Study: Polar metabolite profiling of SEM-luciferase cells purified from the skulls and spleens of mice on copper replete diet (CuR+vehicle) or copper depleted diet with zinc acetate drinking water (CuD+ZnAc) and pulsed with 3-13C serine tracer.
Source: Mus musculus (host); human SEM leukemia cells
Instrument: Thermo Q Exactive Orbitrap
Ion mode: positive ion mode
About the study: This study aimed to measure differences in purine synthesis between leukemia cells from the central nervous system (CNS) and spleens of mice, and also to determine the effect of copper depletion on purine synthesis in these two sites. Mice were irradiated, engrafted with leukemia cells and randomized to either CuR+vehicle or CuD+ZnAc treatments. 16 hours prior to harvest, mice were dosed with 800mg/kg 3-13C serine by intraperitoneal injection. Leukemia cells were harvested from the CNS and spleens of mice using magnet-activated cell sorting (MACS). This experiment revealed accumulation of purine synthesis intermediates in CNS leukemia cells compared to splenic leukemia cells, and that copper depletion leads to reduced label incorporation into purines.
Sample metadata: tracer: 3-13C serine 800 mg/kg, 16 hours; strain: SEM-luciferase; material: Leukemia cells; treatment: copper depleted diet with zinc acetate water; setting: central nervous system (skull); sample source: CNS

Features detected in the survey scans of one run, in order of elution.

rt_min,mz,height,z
5.70,160.096,7.7e4,-
5.72,332.047,7.0e5,-
5.72,97.076,4.5e5,-
5.72,354.026,3.7e5,-
5.72,365.064,3.1e5,-
5.72,583.072,2.1e5,-
5.72,165.113,1.2e5,-
5.72,162.008,1.2e5,-
5.72,168.076,1.0e5,-
5.72,118.090,1.0e5,-
5.72,421.313,8.2e4,-
5.72,324.276,6.3e4,-
5.74,160.132,4.6e5,-
5.74,370.149,1.1e5,-
5.74,305.145,1.0e5,-
5.74,153.065,8.7e4,-
5.74,338.143,8.6e4,-
5.74,443.309,8.2e4,-
5.78,328.991,8.4e4,-
5.78,173.164,8.2e4,-
5.80,273.025,6.2e4,-
5.82,347.056,6.7e5,-
5.82,249.102,2.2e5,-
5.82,118.090,1.1e5,-
5.82,213.121,8.8e4,-
5.82,217.101,8.7e4,-
5.84,123.096,1.7e5,-
5.84,287.242,6.0e4,-
5.86,846.875,1.2e5,-
5.86,118.081,9.5e4,-
5.86,199.000,9.0e4,-
5.87,242.218,1.4e5,-
5.87,135.080,9.3e4,-
5.87,455.006,9.1e4,-
5.87,354.211,8.8e4,-
5.87,357.198,7.7e4,-
5.87,305.130,7.5e4,-
5.87,846.411,7.5e4,-
5.87,180.137,6.9e4,-
5.89,241.150,6.4e5,-
5.89,128.143,4.0e5,-
5.89,543.981,1.3e5,-
5.89,493.283,8.6e4,-
5.89,135.101,8.4e4,-
5.89,208.131,8.4e4,-
5.89,473.235,8.3e4,-
5.89,84.063,7.8e4,-
5.91,459.949,4.9e5,-
5.91,206.075,4.7e5,-
5.91,116.065,4.4e5,-
5.91,852.860,3.7e5,1
5.91,166.051,2.9e5,-
5.91,500.972,1.9e5,-
5.91,116.064,1.9e5,-
5.91,124.024,1.8e5,-
5.91,224.085,1.3e5,-
5.91,461.945,1.3e5,-
5.91,858.868,1.2e5,-
5.91,150.091,1.0e5,-
5.91,443.308,9.9e4,-
5.91,391.334,9.2e4,-
5.91,422.361,9.0e4,-
5.91,519.227,8.7e4,-
5.91,260.178,8.0e4,-
5.91,164.066,7.3e4,-
5.91,326.994,7.1e4,-
5.91,140.119,6.9e4,-
5.91,378.150,6.2e4,-
5.93,500.341,1.3e5,-
5.93,88.021,1.0e5,-
5.93,186.112,6.8e4,-
5.93,441.921,6.2e4,-
5.95,183.061,4.4e5,-
5.95,118.122,3.7e5,-
5.95,112.087,1.4e5,-
5.95,433.306,8.3e4,-
5.95,205.189,6.6e4,-
5.97,157.169,3.8e5,-
5.97,460.951,1.7e5,-
5.97,261.123,1.7e5,-
5.97,242.153,9.2e4,-
5.97,208.073,8.6e4,-
5.99,168.157,1.7e5,-
5.99,398.955,1.5e5,-
5.99,140.081,7.6e4,-
5.99,109.101,6.4e4,-
6.01,116.104,2.0e5,-
6.01,116.077,1.7e5,-
6.01,513.052,1.5e5,-
6.01,421.313,7.9e4,-
6.03,121.081,6.1e5,-
6.03,290.231,1.2e5,-
6.03,118.077,1.1e5,-
6.03,122.087,8.3e4,-
6.05,117.067,3.7e5,-
6.05,176.127,2.3e5,-
6.05,347.042,2.0e5,-
6.05,116.106,1.2e5,-
6.05,401.049,1.2e5,-
6.07,116.066,7.0e5,-
6.07,194.047,3.0e5,-
6.07,116.076,2.9e5,-
6.07,784.927,2.0e5,-
6.07,168.011,1.7e5,-
6.07,796.510,1.3e5,-
6.07,311.025,1.3e5,-
6.07,348.978,1.2e5,-
6.07,187.180,7.9e4,-
6.09,155.010,6.0e5,-
6.09,273.064,3.4e5,-
6.09,710.965,1.7e5,-
6.09,433.084,1.3e5,-
6.11,542.926,5.3e5,1
6.11,182.047,3.0e5,-
6.11,184.060,1.8e5,-
6.11,388.968,1.8e5,-
6.11,786.133,1.8e5,-
6.11,158.044,1.6e5,-
6.11,389.104,1.5e5,-
6.11,429.363,1.3e5,-
6.11,129.065,1.0e5,-
6.11,304.139,9.8e4,-
6.12,390.101,5.1e5,-
6.12,303.071,3.4e5,-
6.12,385.055,2.1e5,-
6.12,159.076,1.8e5,-
6.12,640.001,1.6e5,-
6.12,424.086,1.5e5,-
6.12,95.060,1.3e5,-
6.12,71.068,1.3e5,-
6.12,283.123,1.2e5,-
6.12,636.007,1.1e5,-
6.12,127.050,1.1e5,-
6.12,213.085,1.1e5,-
6.12,306.070,9.8e4,-
6.14,157.060,5.8e5,-
6.14,480.086,3.9e5,-
6.14,206.100,2.7e5,-
6.14,559.965,2.2e5,-
6.14,478.647,1.7e5,-
6.14,558.900,1.6e5,-
6.14,357.065,1.5e5,-
6.14,404.097,1.5e5,-
6.14,174.075,1.2e5,-
6.14,126.054,1.0e5,-
6.16,202.070,6.8e5,-
6.16,75.075,5.8e5,-
6.16,190.107,4.0e5,-
6.16,462.066,3.2e5,-
6.16,168.065,1.5e5,-
6.16,612.966,1.4e5,-
6.16,165.018,1.2e5,-
6.16,129.103,1.0e5,-
6.18,363.075,2.7e5,-
6.18,501.360,2.6e5,-
6.18,187.071,1.8e5,-
6.18,189.123,1.7e5,-
6.18,447.029,1.6e5,-
6.18,441.921,1.5e5,-
6.18,228.228,1.4e5,-
6.18,773.324,1.2e5,-
6.20,116.074,6.3e5,1
6.20,116.067,5.5e5,-
6.20,183.028,5.0e5,-
6.20,478.145,2.9e5,-
6.20,778.485,2.9e5,1
6.20,267.040,2.7e5,-
6.20,167.033,1.8e5,-
6.20,247.082,1.7e5,-
6.20,86.096,1.7e5,-
6.20,116.078,1.4e5,-
6.20,142.122,1.1e5,-
6.20,282.123,1.1e5,-
6.22,442.074,6.2e5,-
6.22,121.068,5.9e5,-
6.22,141.018,4.3e5,-
6.22,149.044,4.3e5,-
6.22,229.150,3.6e5,-
6.22,461.332,3.0e5,-
6.22,103.038,2.5e5,-
6.22,343.243,1.9e5,-
6.22,144.157,1.8e5,-
6.22,85.028,1.8e5,-
6.22,424.067,1.7e5,-
6.22,768.522,1.7e5,-
6.22,109.101,1.4e5,-
6.24,702.979,6.7e5,-
6.24,426.346,3.3e5,-
6.24,499.037,2.8e5,-
6.24,260.069,2.5e5,-
6.24,456.891,2.1e5,-
6.24,554.083,2.0e5,-
6.24,203.061,2.0e5,-
6.24,375.073,1.7e5,-
6.24,450.144,1.6e5,-
6.24,385.137,1.5e5,-
6.24,231.185,1.5e5,-
6.24,87.044,1.5e5,-
6.24,186.112,1.4e5,-
6.24,370.313,1.2e5,-
6.26,113.023,4.5e5,-
6.26,302.232,3.9e5,-
6.26,326.071,3.7e5,-
6.26,435.194,2.5e5,-
6.26,547.093,2.5e5,-
6.26,245.046,2.1e5,-
6.26,160.096,2.0e5,-
6.26,181.049,1.8e5,-
6.26,179.033,1.8e5,-
6.26,336.151,1.7e5,-
6.26,172.060,1.3e5,-
6.26,263.185,1.3e5,-
6.28,209.043,7.6e5,-
6.28,173.055,6.9e5,-
6.28,555.079,6.2e5,1
6.28,289.063,6.1e5,-
6.28,142.095,5.9e5,-
6.28,171.075,5.7e5,-
6.28,367.031,4.8e5,-
6.28,263.080,4.8e5,-
6.28,144.096,4.4e5,-
6.28,228.083,3.6e5,-
6.28,410.051,3.5e5,-
6.28,263.087,3.3e5,-
6.28,173.044,3.1e5,-
6.28,518.223,3.0e5,-
6.28,460.028,3.0e5,-
6.28,185.044,2.8e5,-
6.28,438.196,2.6e5,-
6.28,129.064,2.5e5,-
6.28,349.060,2.4e5,-
6.28,247.087,2.4e5,-
6.28,121.064,2.3e5,-
6.28,468.360,2.3e5,-
6.28,155.033,2.2e5,-
6.28,194.112,2.2e5,-
6.28,127.086,2.1e5,-
6.28,159.148,2.0e5,-
6.28,389.012,2.0e5,-
6.28,126.102,1.8e5,-
6.28,112.095,1.7e5,-
6.28,157.096,1.7e5,-
6.28,214.226,1.7e5,-
6.28,129.103,1.7e5,-
6.28,732.519,1.6e5,-
6.28,300.057,1.5e5,-
6.28,703.542,1.5e5,-
6.28,129.091,1.4e5,-
6.28,142.086,1.4e5,-
6.28,186.148,1.3e5,-
6.30,301.020,7.3e5,-
6.30,319.050,7.1e5,-
6.30,122.071,6.2e5,-
6.30,428.360,6.0e5,-
6.30,140.081,5.3e5,-
6.30,437.067,5.0e5,-
6.30,137.082,5.0e5,-
6.30,125.070,4.9e5,-
6.30,256.086,4.7e5,-
6.30,173.081,4.7e5,-
6.30,151.097,4.1e5,-
6.30,163.097,4.0e5,-
6.30,485.041,3.4e5,-
6.30,255.037,3.2e5,-
6.30,428.059,3.1e5,-
6.30,156.149,2.7e5,-
6.30,166.097,2.6e5,-
6.30,459.048,2.4e5,-
6.30,703.982,2.3e5,-
6.30,113.070,2.3e5,-
6.30,110.071,1.9e5,-
6.30,207.122,1.9e5,-
6.30,445.053,1.8e5,-
6.30,217.079,1.8e5,-
6.30,271.054,1.8e5,-
6.30,533.097,1.6e5,-
6.30,371.040,1.6e5,-
6.30,658.475,1.5e5,-
6.30,359.237,1.4e5,-
6.30,382.323,1.4e5,-
6.30,190.034,1.3e5,-
6.32,118.065,5.2e5,-
6.32,125.082,2.0e5,-
6.32,201.050,1.9e5,-
6.32,326.058,1.9e5,-
6.32,187.097,1.6e5,-
6.32,184.107,1.6e5,-
6.32,162.008,1.6e5,-
6.32,182.090,1.6e5,-
6.32,247.051,1.5e5,-
6.32,96.080,1.4e5,-
6.32,162.103,1.3e5,-
6.32,746.572,1.2e5,-
6.34,176.139,7.3e5,-
6.34,73.076,6.1e5,-
6.34,221.110,5.4e5,-
6.34,370.149,1.8e5,-
6.34,386.143,1.5e5,-
6.34,453.148,1.4e5,-
6.34,296.086,1.3e5,-
6.35,274.095,2.0e5,-
6.35,429.363,1.7e5,-
6.35,138.076,1.5e5,-
6.37,301.041,6.9e5,-
6.37,156.074,6.2e5,-
6.37,290.259,2.3e5,-
6.37,313.132,2.0e5,-
6.37,150.112,1.8e5,-
6.37,155.106,1.7e5,-
6.37,219.054,1.4e5,-
6.37,196.060,1.2e5,-
6.39,146.080,2.5e5,-
6.39,207.016,2.2e5,-
6.39,157.133,1.8e5,-
6.39,813.653,1.5e5,-
6.39,168.157,1.5e5,-
6.39,178.158,1.3e5,-
6.39,242.207,1.1e5,-
6.41,294.072,4.0e5,-
6.41,708.482,3.0e5,-
6.41,358.351,2.6e5,-
6.41,243.044,2.6e5,-
6.41,197.137,2.1e5,-
6.41,135.101,1.7e5,-
6.41,368.297,1.7e5,-
6.41,472.311,1.5e5,-
6.41,498.053,1.5e5,-
6.41,225.069,1.5e5,-
6.41,371.094,1.4e5,-
6.41,324.276,1.4e5,-
6.41,86.096,1.3e5,-
6.41,102.091,1.2e5,-
6.41,85.028,1.1e5,-
6.43,412.367,7.6e5,1
6.43,286.239,6.7e5,-
6.43,234.093,4.8e5,-
6.43,723.480,2.4e5,-
6.43,174.997,2.4e5,-
6.43,198.075,2.3e5,-
6.43,162.118,1.9e5,-
6.43,161.091,1.8e5,-
6.43,347.042,1.7e5,-
6.43,752.527,1.5e5,-
6.43,158.080,1.5e5,-
6.43,250.172,1.4e5,-
6.43,126.054,1.4e5,-
6.43,115.050,1.1e5,-
6.45,182.164,4.4e5,-
6.45,128.070,2.6e5,-
6.45,273.246,2.6e5,-
6.45,437.067,2.4e5,-
6.45,380.318,1.8e5,-
6.45,368.080,1.6e5,-
6.45,150.075,1.6e5,-
6.45,228.228,1.3e5,-
6.45,163.109,1.3e5,-
6.47,160.133,2.2e5,-
6.47,750.375,1.5e5,-
6.47,112.050,1.3e5,-
6.49,275.066,7.1e5,-
6.49,329.034,2.7e5,-
6.49,316.050,2.6e5,-
6.49,297.123,2.3e5,-
6.49,342.087,2.2e5,-
6.49,144.101,1.8e5,-
6.49,461.181,1.5e5,-
6.49,158.117,1.4e5,-
6.49,424.067,1.4e5,-
6.49,244.148,1.3e5,-
6.49,216.083,1.3e5,-
6.49,478.145,1.2e5,-
6.49,138.048,1.1e5,-
6.51,137.065,1.4e5,-
6.51,173.132,1.4e5,-
6.51,445.310,1.2e5,-
6.51,290.231,1.1e5,-
6.53,98.071,4.8e5,-
6.55,385.055,3.1e5,-
6.55,363.075,2.0e5,-
6.55,114.110,1.8e5,-
6.55,160.180,1.4e5,-
6.55,128.034,1.4e5,-
6.55,324.276,1.2e5,-
6.55,128.953,1.2e5,-
6.55,188.127,1.2e5,-
6.55,210.111,1.1e5,-
6.55,519.227,1.0e5,-
6.57,173.091,2.3e5,-
6.57,251.982,1.6e5,-
6.57,200.183,1.4e5,-
6.59,280.153,1.4e5,-
6.59,257.021,1.3e5,-
6.59,182.077,1.3e5,-
6.59,288.218,1.1e5,-
6.59,230.171,1.1e5,-
6.60,123.040,4.5e5,-
6.60,236.993,2.4e5,-
6.60,255.003,1.7e5,-
6.60,432.362,1.5e5,-
6.60,200.127,1.3e5,-
